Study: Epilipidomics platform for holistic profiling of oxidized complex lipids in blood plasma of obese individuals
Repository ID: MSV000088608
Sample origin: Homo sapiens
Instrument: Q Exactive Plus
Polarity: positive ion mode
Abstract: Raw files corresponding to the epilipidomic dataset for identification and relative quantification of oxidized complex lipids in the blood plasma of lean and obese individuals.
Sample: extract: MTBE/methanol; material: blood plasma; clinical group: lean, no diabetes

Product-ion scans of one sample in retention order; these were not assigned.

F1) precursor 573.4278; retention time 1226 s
very strong (>60%): 71.361
medium (5-25%): 68.709 / 71.357 / 73.368 / 97.705 / 106.506 / 108.046 / 121.252 / 159.822 / 248.450 / 248.630 / 527.519

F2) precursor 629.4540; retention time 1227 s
very strong (>60%): 71.297
medium (5-25%): 72.372 / 97.704 / 97.710 / 113.188 / 125.297 / 262.497 / 565.084

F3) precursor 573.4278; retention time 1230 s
very strong (>60%): 57.071 / 156.157 / 165.120 / 205.082 / 241.151 / 283.103 / 286.328 / 419.994 / 432.696

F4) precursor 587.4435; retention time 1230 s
very strong (>60%): 71.342
strong (25-60%): 219.099
medium (5-25%): 92.799 / 94.935 / 97.706 / 282.656 / 328.690 / 354.491 / 378.494
weak (<5%): 76.792

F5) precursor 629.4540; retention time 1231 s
very strong (>60%): 71.295
medium (5-25%): 51.180 / 62.743 / 66.993 / 71.300 / 79.055 / 94.689 / 97.705 / 107.745 / 244.963

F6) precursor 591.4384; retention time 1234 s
very strong (>60%): 53.002 / 85.102 / 95.086 / 135.933 / 343.958

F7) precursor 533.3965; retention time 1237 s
very strong (>60%): 55.019 / 72.933 / 263.162 / 451.909
strong (25-60%): 57.071 / 108.052 / 136.845 / 143.017 / 349.871 / 483.388

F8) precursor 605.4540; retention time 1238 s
very strong (>60%): 71.086 / 237.109
strong (25-60%): 57.071 / 69.071 / 74.091 / 81.070 / 83.086 / 95.086 / 201.764 / 285.978 / 353.945 / 605.453

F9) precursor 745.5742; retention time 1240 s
very strong (>60%): 184.073
medium (5-25%): 60.082 / 86.097 / 125.000 / 185.077

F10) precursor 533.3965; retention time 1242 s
very strong (>60%): 55.019 / 89.006 / 263.165
strong (25-60%): 107.049 / 151.936 / 189.172 / 208.979

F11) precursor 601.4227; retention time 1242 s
very strong (>60%): 57.071 / 71.086 / 81.071 / 89.061 / 95.086
strong (25-60%): 67.055 / 109.101 / 242.146 / 363.346 / 443.784 / 470.519

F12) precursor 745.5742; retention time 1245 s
very strong (>60%): 184.073
strong (25-60%): 86.097
medium (5-25%): 60.082 / 125.000 / 185.077
weak (<5%): 81.070 / 87.101 / 95.086 / 104.107 / 109.101 / 227.829 / 376.218 / 377.226

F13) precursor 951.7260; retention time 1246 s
very strong (>60%): 67.055 / 81.071 / 428.479 / 863.633
strong (25-60%): 78.902 / 79.892 / 93.070 / 95.086 / 142.059 / 181.811 / 227.200 / 531.413 / 551.406 / 598.918 / 709.135 / 770.858

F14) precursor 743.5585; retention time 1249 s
very strong (>60%): 375.214
medium (5-25%): 95.086 / 357.203 / 743.558
weak (<5%): 55.055 / 57.071 / 67.055 / 81.070 / 85.102 / 86.097 / 93.070 / 105.070 / 107.086 / 109.102 / 121.101 / 135.117 / 147.117 / 161.132 / 179.068 / 184.073 / 227.818 / 227.837 / 270.048 / 360.799 / 374.198 / 375.165

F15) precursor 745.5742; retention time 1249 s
very strong (>60%): 184.073
strong (25-60%): 86.097
medium (5-25%): 60.082 / 125.000 / 185.077 / 376.217 / 377.230
weak (<5%): 67.055 / 69.070 / 81.071 / 95.086 / 109.102 / 121.101 / 227.817 / 285.016 / 359.218 / 375.214 / 438.531 / 576.266 / 745.566

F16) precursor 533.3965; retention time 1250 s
very strong (>60%): 55.019 / 263.164
strong (25-60%): 54.961 / 63.060 / 74.972 / 95.086 / 96.084 / 123.092 / 203.192 / 476.843

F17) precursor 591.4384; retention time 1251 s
very strong (>60%): 57.071 / 81.071 / 89.060 / 118.161 / 238.972

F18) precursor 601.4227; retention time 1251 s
very strong (>60%): 57.071 / 60.056 / 69.071 / 81.070 / 89.060 / 139.133 / 233.261 / 245.163

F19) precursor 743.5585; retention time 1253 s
very strong (>60%): 375.214
medium (5-25%): 95.086 / 357.203 / 743.557
weak (<5%): 55.055 / 67.055 / 69.071 / 81.071 / 83.086 / 93.070 / 97.102 / 107.085 / 109.101 / 119.086 / 135.117 / 161.133 / 179.067 / 184.073 / 191.068 / 375.263

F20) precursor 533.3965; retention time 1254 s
very strong (>60%): 263.164
strong (25-60%): 55.019 / 57.071 / 390.327 / 433.157

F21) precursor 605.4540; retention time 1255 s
very strong (>60%): 237.109
strong (25-60%): 57.071 / 57.916 / 69.071 / 69.897 / 95.086 / 160.178 / 205.006 / 215.956 / 382.066 / 390.151 / 581.245

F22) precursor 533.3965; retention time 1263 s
very strong (>60%): 163.111
strong (25-60%): 57.071 / 157.126 / 164.115 / 168.834 / 263.164 / 281.174 / 307.084 / 342.193 / 371.021 / 457.240

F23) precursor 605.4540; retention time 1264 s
very strong (>60%): 57.071 / 517.461
strong (25-60%): 69.071 / 89.061 / 95.086 / 95.944 / 140.036 / 219.175 / 237.110 / 242.295 / 265.179 / 292.861

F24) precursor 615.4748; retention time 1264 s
very strong (>60%): 89.060
strong (25-60%): 95.085 / 143.005 / 156.026 / 164.129 / 233.921 / 350.098 / 410.118 / 560.514

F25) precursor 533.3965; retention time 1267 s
very strong (>60%): 163.111 / 263.164
strong (25-60%): 55.019 / 57.071 / 107.050 / 135.089 / 164.115

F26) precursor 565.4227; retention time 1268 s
very strong (>60%): 195.099
strong (25-60%): 196.103
medium (5-25%): 84.067 / 95.086 / 109.101 / 144.177 / 353.700 / 399.911

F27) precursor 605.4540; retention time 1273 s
very strong (>60%): 57.071
strong (25-60%): 69.071 / 81.071 / 82.007 / 83.086 / 95.086 / 110.884 / 251.965 / 372.782 / 517.462 / 518.465 / 572.653

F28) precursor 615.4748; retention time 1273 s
very strong (>60%): 57.071 / 89.061 / 95.086 / 105.001
strong (25-60%): 67.050 / 71.086 / 85.102 / 97.101 / 109.101 / 272.183 / 275.152 / 370.691

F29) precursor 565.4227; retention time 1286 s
very strong (>60%): 282.279 / 310.310
medium (5-25%): 281.294 / 309.326
weak (<5%): 57.071 / 61.077 / 71.086 / 299.305 / 327.336

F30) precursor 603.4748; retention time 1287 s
very strong (>60%): 67.055 / 95.086
strong (25-60%): 55.055 / 83.086 / 239.188 / 356.186 / 429.298 / 463.723 / 483.583 / 510.938 / 565.150

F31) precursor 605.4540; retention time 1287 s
very strong (>60%): 57.071 / 67.055 / 69.070 / 71.086 / 81.070 / 95.086
strong (25-60%): 97.101 / 121.101 / 130.171 / 135.116 / 346.332 / 517.455 / 585.549

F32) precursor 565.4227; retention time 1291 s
very strong (>60%): 282.279 / 310.310
medium (5-25%): 281.295 / 309.326
weak (<5%): 57.071 / 71.086 / 95.086 / 299.306 / 327.337

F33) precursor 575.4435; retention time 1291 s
very strong (>60%): 57.071 / 67.055 / 81.071 / 95.086
strong (25-60%): 55.055 / 68.084 / 69.071 / 93.897 / 109.102 / 110.850 / 159.002 / 447.693

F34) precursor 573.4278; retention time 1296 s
very strong (>60%): 69.070 / 71.086 / 81.070 / 107.086 / 109.102 / 147.118 / 149.132 / 370.354
strong (25-60%): 57.071 / 58.963 / 89.060 / 107.018 / 161.133 / 181.926 / 190.091 / 205.020 / 325.896 / 463.960

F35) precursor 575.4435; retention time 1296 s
very strong (>60%): 81.071 / 95.086
strong (25-60%): 57.048 / 59.962 / 67.055 / 69.071 / 77.939 / 97.026 / 121.102 / 381.836 / 534.169

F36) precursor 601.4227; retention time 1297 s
very strong (>60%): 67.055 / 95.086
strong (25-60%): 57.071 / 69.071 / 81.071 / 83.086 / 107.086

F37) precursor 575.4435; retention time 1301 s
very strong (>60%): 55.081 / 69.071 / 129.967 / 187.885 / 332.138
strong (25-60%): 59.915

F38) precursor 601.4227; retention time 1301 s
very strong (>60%): 52.911 / 57.070 / 69.071 / 70.071 / 71.086 / 77.110 / 89.060 / 233.116 / 242.997 / 250.298 / 313.064 / 557.592

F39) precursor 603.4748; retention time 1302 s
very strong (>60%): 69.071 / 81.070 / 83.086 / 95.086
strong (25-60%): 55.055 / 67.055 / 72.081 / 93.070 / 101.911 / 112.995 / 590.479

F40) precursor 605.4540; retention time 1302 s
very strong (>60%): 74.097
strong (25-60%): 69.071 / 73.029 / 76.935 / 83.086 / 85.087 / 87.937 / 170.192 / 256.886 / 497.858 / 506.271 / 544.505

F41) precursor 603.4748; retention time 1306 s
very strong (>60%): 69.071 / 81.070
strong (25-60%): 55.055 / 57.071 / 67.055 / 83.086 / 95.086 / 97.102 / 190.157 / 257.955 / 301.984 / 496.674

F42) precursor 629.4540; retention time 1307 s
very strong (>60%): 71.072 / 89.060 / 152.028 / 163.140 / 213.751 / 294.275 / 567.964

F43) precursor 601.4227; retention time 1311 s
very strong (>60%): 64.919 / 81.070 / 91.046 / 95.086 / 103.011 / 227.964 / 311.131

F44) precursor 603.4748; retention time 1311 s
very strong (>60%): 69.071 / 81.070 / 83.086 / 95.086
strong (25-60%): 57.071 / 67.055 / 71.087 / 77.046 / 79.055 / 97.101 / 109.101 / 141.915 / 201.981 / 426.262

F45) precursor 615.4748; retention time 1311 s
very strong (>60%): 84.912
strong (25-60%): 80.903 / 280.026 / 335.155 / 424.521 / 567.849 / 592.983

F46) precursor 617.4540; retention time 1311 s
very strong (>60%): 86.097
strong (25-60%): 86.909
medium (5-25%): 146.821 / 161.129 / 324.028

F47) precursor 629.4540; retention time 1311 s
very strong (>60%): 136.821 / 156.157 / 497.865 / 605.607

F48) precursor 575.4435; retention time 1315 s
very strong (>60%): 57.071 / 67.055 / 81.070 / 95.086 / 149.177
strong (25-60%): 155.159 / 271.002 / 290.146

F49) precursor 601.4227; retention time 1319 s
very strong (>60%): 67.899 / 81.070 / 89.061 / 91.966 / 95.086 / 132.995 / 134.118 / 150.883 / 182.096 / 274.163 / 359.886

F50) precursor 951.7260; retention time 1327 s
very strong (>60%): 69.071 / 81.070 / 95.086 / 645.193
strong (25-60%): 79.055 / 106.132 / 117.069 / 237.004 / 261.889 / 352.919 / 436.310 / 493.564

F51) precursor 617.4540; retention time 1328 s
very strong (>60%): 86.097 / 321.899
strong (25-60%): 178.193 / 214.796 / 377.676 / 384.441
